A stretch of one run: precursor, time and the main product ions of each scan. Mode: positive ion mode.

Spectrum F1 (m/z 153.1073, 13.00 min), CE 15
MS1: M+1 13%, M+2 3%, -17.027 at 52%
Mz <- c(94.887, 98.064, 110.090, 112.079, 126.039, 126.096, 135.069)
intensity <- c(30, 25, 73, 100, 21, 32, 22)

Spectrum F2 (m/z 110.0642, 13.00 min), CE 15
Mz <- c(58.058, 70.057, 72.930, 93.039)
intensity <- c(32, 57, 100, 55)

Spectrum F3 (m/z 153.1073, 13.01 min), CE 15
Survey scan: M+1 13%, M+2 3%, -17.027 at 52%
Mz <- c(72.074, 111.520, 113.956, 115.044)
intensity <- c(95, 100, 25, 33)

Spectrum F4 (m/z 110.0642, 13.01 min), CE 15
Mz <- c(81.368, 84.937)
intensity <- c(100, 55)

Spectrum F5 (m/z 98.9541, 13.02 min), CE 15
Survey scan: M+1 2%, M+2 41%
Mz <- c(53.152)
intensity <- c(100)

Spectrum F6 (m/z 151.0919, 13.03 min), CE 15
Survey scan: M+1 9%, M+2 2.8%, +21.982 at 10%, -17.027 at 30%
Mz <- c(72.928, 93.051, 98.064, 110.062, 111.072, 111.088, 111.996, 112.081, 112.086, 119.055, 121.080, 123.048, 136.081, 151.090)
intensity <- c(19, 21, 17, 21, 32, 31, 26, 100, 17, 21, 26, 49, 24, 54)

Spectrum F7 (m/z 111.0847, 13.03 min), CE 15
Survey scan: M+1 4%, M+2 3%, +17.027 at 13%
Mz <- c(74.928, 95.005, 95.945, 100.952, 111.084)
intensity <- c(72, 69, 84, 100, 59)

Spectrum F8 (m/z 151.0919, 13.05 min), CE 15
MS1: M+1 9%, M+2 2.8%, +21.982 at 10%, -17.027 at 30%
Mz <- c(79.023, 81.061, 96.076, 98.063, 107.033, 110.066, 111.072, 111.083, 118.058, 123.046, 136.079, 151.091)
intensity <- c(15, 34, 16, 100, 16, 17, 15, 16, 15, 11, 11, 37)

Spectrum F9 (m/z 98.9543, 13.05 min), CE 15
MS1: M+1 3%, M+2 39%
Mz <- c(53.929, 57.063, 60.953, 62.958, 62.984, 64.093, 70.075, 75.947, 85.954, 86.995, 94.947, 96.868, 97.061)
intensity <- c(48, 39, 67, 30, 100, 23, 23, 23, 41, 38, 25, 42, 30)

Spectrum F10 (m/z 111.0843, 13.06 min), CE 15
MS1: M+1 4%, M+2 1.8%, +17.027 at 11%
Mz <- c(87.997, 95.053, 98.952, 99.943, 101.950)
intensity <- c(36, 100, 55, 20, 55)

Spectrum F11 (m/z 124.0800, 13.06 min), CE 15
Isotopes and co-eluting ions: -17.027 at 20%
Mz <- c(107.053, 108.909)
intensity <- c(73, 100)

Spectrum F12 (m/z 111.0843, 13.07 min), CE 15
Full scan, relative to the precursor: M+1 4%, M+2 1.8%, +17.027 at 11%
Mz <- c(70.056, 74.930, 98.957, 111.083)
intensity <- c(100, 63, 67, 47)

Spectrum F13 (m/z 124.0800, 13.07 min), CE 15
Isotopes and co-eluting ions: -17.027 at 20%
Mz <- c(81.138, 124.081)
intensity <- c(81, 100)

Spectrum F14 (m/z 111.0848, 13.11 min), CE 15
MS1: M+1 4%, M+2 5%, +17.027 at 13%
Mz <- c(52.030, 53.922, 53.979, 62.053, 70.058, 75.068, 78.988, 85.893, 87.916, 90.968, 97.858, 103.001, 103.848, 111.084)
intensity <- c(90, 58, 55, 53, 74, 51, 77, 51, 51, 51, 72, 74, 84, 100)

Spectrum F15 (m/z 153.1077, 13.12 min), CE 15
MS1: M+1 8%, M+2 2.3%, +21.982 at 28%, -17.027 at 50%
Mz <- c(94.062, 97.961, 112.082, 136.068, 137.077, 153.111)
intensity <- c(32, 28, 100, 20, 39, 34)

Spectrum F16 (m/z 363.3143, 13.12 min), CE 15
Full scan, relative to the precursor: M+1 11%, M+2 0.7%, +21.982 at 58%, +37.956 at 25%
Mz <- c(98.999, 101.027, 119.077, 135.061, 137.997, 188.004, 189.110, 192.066, 221.103, 231.064, 239.144, 284.292, 292.185, 322.944)
intensity <- c(100, 94, 63, 46, 45, 38, 46, 42, 52, 41, 39, 38, 52, 68)

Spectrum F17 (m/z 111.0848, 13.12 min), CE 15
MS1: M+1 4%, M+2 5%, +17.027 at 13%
Mz <- c(58.260, 97.063, 111.085)
intensity <- c(100, 62, 73)

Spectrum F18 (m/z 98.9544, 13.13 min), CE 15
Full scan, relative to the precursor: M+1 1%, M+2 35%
Mz <- c(63.253)
intensity <- c(100)

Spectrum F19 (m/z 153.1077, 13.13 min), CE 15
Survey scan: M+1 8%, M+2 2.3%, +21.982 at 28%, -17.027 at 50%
Mz <- c(69.037, 72.075, 81.038, 84.072, 98.066, 111.073, 113.081, 115.098, 138.094, 153.109)
intensity <- c(20, 88, 28, 21, 30, 41, 23, 17, 18, 100)

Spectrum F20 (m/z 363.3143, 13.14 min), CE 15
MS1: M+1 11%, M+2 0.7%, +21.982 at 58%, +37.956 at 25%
Mz <- c(133.094, 137.075, 148.044, 160.066, 174.059, 179.082, 189.036, 192.128, 197.124, 281.041, 290.076, 306.114, 347.199, 352.238)
intensity <- c(83, 92, 85, 100, 43, 66, 43, 47, 51, 47, 49, 51, 47, 85)

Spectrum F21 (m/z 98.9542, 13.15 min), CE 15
Mz <- c(84.374, 95.325)
intensity <- c(55, 100)

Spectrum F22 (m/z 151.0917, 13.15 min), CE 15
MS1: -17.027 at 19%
Mz <- c(81.053, 94.042, 95.116, 98.060, 105.037, 109.070, 110.059, 110.063, 111.073, 111.085, 113.957, 118.044, 126.092, 126.098)
intensity <- c(24, 96, 17, 25, 18, 30, 10, 45, 100, 17, 30, 37, 42, 26)

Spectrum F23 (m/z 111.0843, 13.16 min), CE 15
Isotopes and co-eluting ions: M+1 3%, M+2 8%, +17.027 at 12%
Mz <- c(86.934, 111.085)
intensity <- c(36, 100)

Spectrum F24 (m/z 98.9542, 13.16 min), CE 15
Mz <- c(99.085)
intensity <- c(100)

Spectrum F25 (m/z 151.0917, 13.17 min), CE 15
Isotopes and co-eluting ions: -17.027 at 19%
Mz <- c(77.030, 95.018, 96.051, 107.055, 107.061, 110.059, 110.063, 110.068, 111.070, 112.079, 125.097, 126.098, 128.162, 151.092)
intensity <- c(26, 39, 22, 23, 17, 10, 35, 17, 23, 42, 37, 16, 33, 100)

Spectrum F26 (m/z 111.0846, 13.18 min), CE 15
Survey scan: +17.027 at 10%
Mz <- c(70.058, 98.953, 100.950, 101.952, 111.084, 111.088)
intensity <- c(31, 54, 33, 58, 67, 100)

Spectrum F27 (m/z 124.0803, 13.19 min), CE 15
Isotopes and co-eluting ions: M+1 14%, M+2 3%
Mz <- c(80.041, 98.066, 105.038, 109.034, 110.066, 111.085, 124.081)
intensity <- c(47, 100, 53, 67, 60, 83, 93)

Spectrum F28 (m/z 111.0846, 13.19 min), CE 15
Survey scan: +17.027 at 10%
Mz <- c(71.057, 72.929, 95.053, 104.947, 111.083)
intensity <- c(32, 27, 25, 28, 100)

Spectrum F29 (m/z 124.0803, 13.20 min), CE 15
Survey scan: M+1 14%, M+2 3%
Mz <- c(66.026, 83.051, 107.056, 108.075, 124.077)
intensity <- c(45, 69, 100, 37, 49)

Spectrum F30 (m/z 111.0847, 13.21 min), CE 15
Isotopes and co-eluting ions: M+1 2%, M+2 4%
Mz <- c(96.048, 96.061, 97.950, 98.955, 111.086)
intensity <- c(100, 80, 46, 71, 60)

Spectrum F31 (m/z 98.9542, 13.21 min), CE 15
Mz <- c(91.697)
intensity <- c(100)

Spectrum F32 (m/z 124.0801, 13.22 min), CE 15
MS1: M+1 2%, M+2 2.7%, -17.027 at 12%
Mz <- c(97.069, 108.048, 124.079)
intensity <- c(100, 51, 85)

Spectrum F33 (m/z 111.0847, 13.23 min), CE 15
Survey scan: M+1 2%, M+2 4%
Mz <- c(81.929, 83.931)
intensity <- c(100, 48)

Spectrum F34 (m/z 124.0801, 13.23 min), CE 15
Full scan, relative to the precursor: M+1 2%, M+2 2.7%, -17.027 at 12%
Mz <- c(85.067, 124.079, 124.084)
intensity <- c(64, 100, 91)

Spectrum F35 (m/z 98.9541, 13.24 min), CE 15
Mz <- c(56.733, 57.251, 64.657, 66.454, 84.748)
intensity <- c(100, 27, 85, 65, 56)

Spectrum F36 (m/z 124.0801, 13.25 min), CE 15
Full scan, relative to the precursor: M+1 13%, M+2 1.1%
Mz <- c(67.031, 85.045)
intensity <- c(100, 100)

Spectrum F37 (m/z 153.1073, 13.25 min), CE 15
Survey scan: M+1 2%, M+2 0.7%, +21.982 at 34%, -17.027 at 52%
Mz <- c(72.929, 86.076, 95.053, 98.063, 99.061, 112.078, 124.079, 136.079, 153.104)
intensity <- c(64, 30, 33, 60, 36, 60, 41, 24, 100)

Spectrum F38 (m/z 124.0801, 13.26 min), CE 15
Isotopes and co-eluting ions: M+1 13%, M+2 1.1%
Mz <- c(77.031, 109.032, 124.078)
intensity <- c(95, 100, 73)

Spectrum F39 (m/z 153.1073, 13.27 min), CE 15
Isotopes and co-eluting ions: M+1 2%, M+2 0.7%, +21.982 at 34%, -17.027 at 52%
Mz <- c(72.072, 98.064, 107.053, 111.068, 112.064, 112.962, 114.095, 115.097, 126.096, 126.102, 136.046, 138.088, 151.043, 153.110)
intensity <- c(82, 39, 32, 32, 17, 37, 100, 23, 35, 61, 37, 38, 39, 51)

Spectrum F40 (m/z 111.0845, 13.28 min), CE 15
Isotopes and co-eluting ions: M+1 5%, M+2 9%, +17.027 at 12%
Mz <- c(63.927, 67.047, 72.932, 80.042, 111.085)
intensity <- c(22, 16, 23, 17, 100)

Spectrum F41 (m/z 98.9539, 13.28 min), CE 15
Mz <- c(75.537, 89.050)
intensity <- c(52, 100)

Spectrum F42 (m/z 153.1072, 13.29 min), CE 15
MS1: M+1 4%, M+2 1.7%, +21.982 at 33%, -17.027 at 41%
Mz <- c(68.042, 93.037, 110.066, 111.070, 112.081, 122.059, 125.062, 153.106)
intensity <- c(86, 67, 46, 63, 91, 72, 100, 53)

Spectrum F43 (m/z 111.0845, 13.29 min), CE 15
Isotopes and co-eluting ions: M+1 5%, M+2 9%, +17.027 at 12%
Mz <- c(60.046, 72.928, 89.080, 111.086)
intensity <- c(26, 61, 32, 100)

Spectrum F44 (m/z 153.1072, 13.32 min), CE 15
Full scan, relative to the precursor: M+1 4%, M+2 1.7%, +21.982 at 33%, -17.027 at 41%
Mz <- c(70.071, 72.073, 99.002, 108.071, 109.070, 111.048, 112.077, 114.956, 125.031, 137.062, 138.094, 139.029, 153.106)
intensity <- c(22, 15, 16, 33, 20, 19, 100, 21, 49, 35, 16, 37, 94)

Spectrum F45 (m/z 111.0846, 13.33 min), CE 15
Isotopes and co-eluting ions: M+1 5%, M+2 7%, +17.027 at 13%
Mz <- c(74.371, 76.360, 93.039, 111.086)
intensity <- c(48, 58, 81, 100)

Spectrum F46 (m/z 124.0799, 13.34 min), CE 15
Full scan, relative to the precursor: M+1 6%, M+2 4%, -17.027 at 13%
Mz <- c(82.057, 96.072, 111.084, 124.079)
intensity <- c(21, 39, 23, 100)

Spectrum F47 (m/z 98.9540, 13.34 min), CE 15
Mz <- c(69.649, 90.899)
intensity <- c(75, 100)

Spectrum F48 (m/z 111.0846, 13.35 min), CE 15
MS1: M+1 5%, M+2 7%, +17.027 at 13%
Mz <- c(66.409, 95.053)
intensity <- c(66, 100)

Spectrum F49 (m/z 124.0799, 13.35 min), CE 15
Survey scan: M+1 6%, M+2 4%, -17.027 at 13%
Mz <- c(67.021, 85.000, 85.069, 99.065, 111.087, 124.077, 124.081)
intensity <- c(37, 42, 89, 53, 100, 69, 74)

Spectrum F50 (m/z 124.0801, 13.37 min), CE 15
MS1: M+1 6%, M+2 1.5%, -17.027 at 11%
Mz <- c(81.103, 102.038, 107.053, 108.059, 111.088, 124.081)
intensity <- c(67, 62, 76, 64, 80, 100)

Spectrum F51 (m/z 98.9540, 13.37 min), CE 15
Mz <- c(53.795, 60.553, 80.957, 94.964)
intensity <- c(100, 98, 73, 45)

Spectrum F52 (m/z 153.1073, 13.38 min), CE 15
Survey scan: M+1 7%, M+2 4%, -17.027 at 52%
Mz <- c(69.036, 79.046, 81.050, 91.047, 94.056, 95.052, 110.066, 113.099, 127.046, 136.068, 153.108)
intensity <- c(25, 25, 67, 36, 26, 31, 50, 37, 30, 52, 100)

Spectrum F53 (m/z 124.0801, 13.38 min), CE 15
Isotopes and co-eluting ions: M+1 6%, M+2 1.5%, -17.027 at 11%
Mz <- c(80.040, 110.061)
intensity <- c(24, 100)

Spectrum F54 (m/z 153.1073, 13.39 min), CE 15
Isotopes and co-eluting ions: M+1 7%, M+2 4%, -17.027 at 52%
Mz <- c(68.004, 68.042, 96.061, 97.069, 98.066, 110.064, 111.060, 111.085, 112.079, 113.076, 114.093, 125.065, 136.081, 153.107)
intensity <- c(35, 28, 32, 52, 54, 30, 29, 100, 51, 57, 25, 70, 89, 76)

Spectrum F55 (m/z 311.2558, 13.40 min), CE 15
Mz <- c(134.985, 138.098, 149.018, 149.073, 150.130, 172.078, 195.073, 198.046, 202.103, 227.900, 267.269, 277.919, 281.049, 311.257)
intensity <- c(13, 15, 20, 14, 13, 14, 11, 9, 14, 11, 15, 12, 20, 100)

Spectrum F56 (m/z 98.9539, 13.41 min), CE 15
Mz <- c(71.176)
intensity <- c(100)

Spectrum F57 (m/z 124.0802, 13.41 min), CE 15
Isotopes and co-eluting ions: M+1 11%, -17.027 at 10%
Mz <- c(123.061, 123.069, 124.078, 124.083, 124.090)
intensity <- c(49, 20, 100, 48, 40)

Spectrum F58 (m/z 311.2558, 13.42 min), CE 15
Mz <- c(92.040, 109.057, 146.990, 150.097, 156.086, 177.107, 186.059, 216.099, 236.200, 245.110, 261.121, 263.060, 269.143, 311.254)
intensity <- c(9, 9, 14, 12, 8, 14, 12, 8, 11, 12, 9, 7, 10, 100)

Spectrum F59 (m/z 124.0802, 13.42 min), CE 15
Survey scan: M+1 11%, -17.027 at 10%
Mz <- c(97.066, 109.067, 111.087, 124.080)
intensity <- c(21, 27, 32, 100)

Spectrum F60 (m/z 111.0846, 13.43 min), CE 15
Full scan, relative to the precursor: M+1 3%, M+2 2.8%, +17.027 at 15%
Mz <- c(96.104, 98.956, 100.948)
intensity <- c(100, 47, 55)

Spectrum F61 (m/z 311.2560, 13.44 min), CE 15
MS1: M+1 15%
Mz <- c(123.061, 133.988, 165.122, 178.110, 185.078, 203.143, 249.089, 253.124, 271.117, 281.049, 296.207, 297.061, 308.190, 311.256)
intensity <- c(13, 13, 12, 17, 16, 13, 19, 12, 20, 17, 15, 13, 17, 100)

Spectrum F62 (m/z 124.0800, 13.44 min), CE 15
Mz <- c(88.528)
intensity <- c(100)

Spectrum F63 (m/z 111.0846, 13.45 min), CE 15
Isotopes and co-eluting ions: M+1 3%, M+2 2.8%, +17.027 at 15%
Mz <- c(97.056, 99.944, 100.949, 101.939, 111.083)
intensity <- c(29, 16, 15, 19, 100)

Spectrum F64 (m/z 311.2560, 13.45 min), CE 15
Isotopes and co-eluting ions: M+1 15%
Mz <- c(108.039, 143.982, 145.095, 147.109, 158.089, 186.070, 189.123, 191.088, 191.124, 194.123, 212.087, 279.169, 296.295, 311.254)
intensity <- c(14, 24, 22, 21, 13, 14, 23, 25, 16, 17, 16, 20, 23, 100)

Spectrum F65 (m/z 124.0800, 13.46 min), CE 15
Mz <- c(107.053, 111.085, 124.082)
intensity <- c(41, 25, 100)

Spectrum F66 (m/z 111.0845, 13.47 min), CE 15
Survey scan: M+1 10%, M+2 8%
Mz <- c(81.076, 93.037, 95.946, 99.943, 100.950, 111.085)
intensity <- c(52, 78, 100, 61, 44, 72)

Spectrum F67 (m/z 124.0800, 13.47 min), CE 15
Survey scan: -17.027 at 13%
Mz <- c(91.413, 100.806)
intensity <- c(84, 100)

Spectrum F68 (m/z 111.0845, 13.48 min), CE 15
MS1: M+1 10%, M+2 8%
Mz <- c(95.054, 98.953, 111.086)
intensity <- c(49, 100, 78)

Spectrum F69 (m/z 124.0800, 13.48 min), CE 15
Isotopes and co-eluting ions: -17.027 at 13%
Mz <- c(71.467, 78.496, 111.085, 115.098)
intensity <- c(100, 28, 22, 38)

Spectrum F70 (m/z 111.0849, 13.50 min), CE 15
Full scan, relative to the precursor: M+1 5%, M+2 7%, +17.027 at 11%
Mz <- c(56.737, 94.058, 111.085)
intensity <- c(26, 41, 100)

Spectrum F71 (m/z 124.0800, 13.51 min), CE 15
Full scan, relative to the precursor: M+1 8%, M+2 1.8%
Mz <- c(80.929, 83.054, 84.074, 124.081)
intensity <- c(85, 58, 77, 100)

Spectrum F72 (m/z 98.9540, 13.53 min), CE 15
Mz <- c(98.071)
intensity <- c(100)

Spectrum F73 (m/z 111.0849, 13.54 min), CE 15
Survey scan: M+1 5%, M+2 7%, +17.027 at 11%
Mz <- c(71.059, 72.929, 85.068, 98.957, 111.087)
intensity <- c(29, 58, 52, 29, 100)

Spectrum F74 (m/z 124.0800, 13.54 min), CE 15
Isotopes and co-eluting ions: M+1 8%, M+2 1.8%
Mz <- c(68.044, 81.038, 124.078)
intensity <- c(100, 42, 96)

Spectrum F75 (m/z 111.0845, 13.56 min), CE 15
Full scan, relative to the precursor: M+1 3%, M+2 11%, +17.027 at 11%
Mz <- c(68.818, 81.048, 97.545, 98.955, 100.230)
intensity <- c(100, 75, 51, 92, 48)

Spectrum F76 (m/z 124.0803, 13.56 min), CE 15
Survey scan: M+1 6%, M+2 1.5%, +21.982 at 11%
Mz <- c(58.049, 82.046, 82.057, 110.062, 111.084, 117.946, 122.066)
intensity <- c(41, 31, 100, 54, 34, 32, 41)

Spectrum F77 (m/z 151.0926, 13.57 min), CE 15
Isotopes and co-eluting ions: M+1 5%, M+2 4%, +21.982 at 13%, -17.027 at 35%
Mz <- c(97.069, 110.065, 111.074, 123.051, 133.007, 134.064, 139.105)
intensity <- c(70, 100, 45, 43, 94, 66, 36)

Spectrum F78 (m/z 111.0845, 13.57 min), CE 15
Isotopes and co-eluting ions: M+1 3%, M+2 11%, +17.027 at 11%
Mz <- c(110.064)
intensity <- c(100)

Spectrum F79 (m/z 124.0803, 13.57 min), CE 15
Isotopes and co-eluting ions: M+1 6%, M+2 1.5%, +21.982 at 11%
Mz <- c(108.047, 124.079)
intensity <- c(91, 100)

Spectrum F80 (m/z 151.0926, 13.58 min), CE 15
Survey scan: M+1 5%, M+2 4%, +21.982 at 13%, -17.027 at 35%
Mz <- c(72.931, 95.054, 96.048, 96.072, 98.977, 110.063, 110.075, 111.059, 111.070, 112.084, 114.097, 126.097, 133.049, 134.064)
intensity <- c(35, 29, 45, 47, 67, 57, 51, 31, 100, 57, 59, 90, 47, 37)

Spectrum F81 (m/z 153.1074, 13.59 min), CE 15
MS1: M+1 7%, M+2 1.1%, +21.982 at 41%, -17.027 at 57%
Mz <- c(78.026, 97.068, 107.108, 110.064, 111.081, 114.094, 119.052, 135.084, 137.065, 139.111, 153.109)
intensity <- c(17, 24, 18, 47, 18, 22, 48, 23, 34, 25, 100)

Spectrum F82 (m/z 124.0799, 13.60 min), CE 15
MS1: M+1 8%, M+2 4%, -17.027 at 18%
Mz <- c(109.057)
intensity <- c(100)

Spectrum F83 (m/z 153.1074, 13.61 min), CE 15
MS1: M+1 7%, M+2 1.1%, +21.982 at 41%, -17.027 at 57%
Mz <- c(72.071, 78.925, 81.063, 98.062, 109.072, 110.062, 112.079, 113.957, 119.052, 135.085, 136.079, 153.105)
intensity <- c(15, 23, 44, 31, 46, 26, 100, 13, 26, 12, 24, 52)

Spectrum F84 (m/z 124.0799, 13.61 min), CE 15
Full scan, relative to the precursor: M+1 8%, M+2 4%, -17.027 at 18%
Mz <- c(84.036)
intensity <- c(100)

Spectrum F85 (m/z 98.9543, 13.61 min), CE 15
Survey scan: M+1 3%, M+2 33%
Mz <- c(55.171)
intensity <- c(100)

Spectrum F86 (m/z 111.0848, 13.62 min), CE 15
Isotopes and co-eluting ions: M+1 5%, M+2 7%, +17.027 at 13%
Mz <- c(57.019, 77.995, 94.958, 95.053, 98.954, 98.957, 111.082, 111.086)
intensity <- c(16, 16, 18, 21, 7, 20, 16, 100)

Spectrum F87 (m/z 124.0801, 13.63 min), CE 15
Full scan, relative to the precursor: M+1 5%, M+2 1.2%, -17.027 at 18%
Mz <- c(92.042, 95.144)
intensity <- c(100, 19)

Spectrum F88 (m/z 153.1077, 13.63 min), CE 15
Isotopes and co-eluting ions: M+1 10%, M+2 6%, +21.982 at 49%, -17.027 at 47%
Mz <- c(73.934, 98.062, 111.081, 112.074, 112.080, 113.958, 116.043, 123.061, 137.083, 153.107)
intensity <- c(48, 27, 66, 46, 100, 22, 70, 28, 24, 30)

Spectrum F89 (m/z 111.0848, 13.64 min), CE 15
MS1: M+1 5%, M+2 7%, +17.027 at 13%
Mz <- c(110.049, 110.066, 110.140)
intensity <- c(75, 100, 63)

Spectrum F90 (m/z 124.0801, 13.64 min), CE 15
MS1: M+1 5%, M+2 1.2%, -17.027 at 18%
Mz <- c(69.037, 82.058, 110.066, 111.072)
intensity <- c(58, 84, 100, 68)

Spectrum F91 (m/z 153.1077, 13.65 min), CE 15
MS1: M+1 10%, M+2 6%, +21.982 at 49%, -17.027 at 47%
Mz <- c(84.075, 109.066, 111.086, 112.079, 115.046, 135.085, 137.039)
intensity <- c(62, 100, 76, 52, 79, 72, 52)

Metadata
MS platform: Waters SYNAPT G2-S
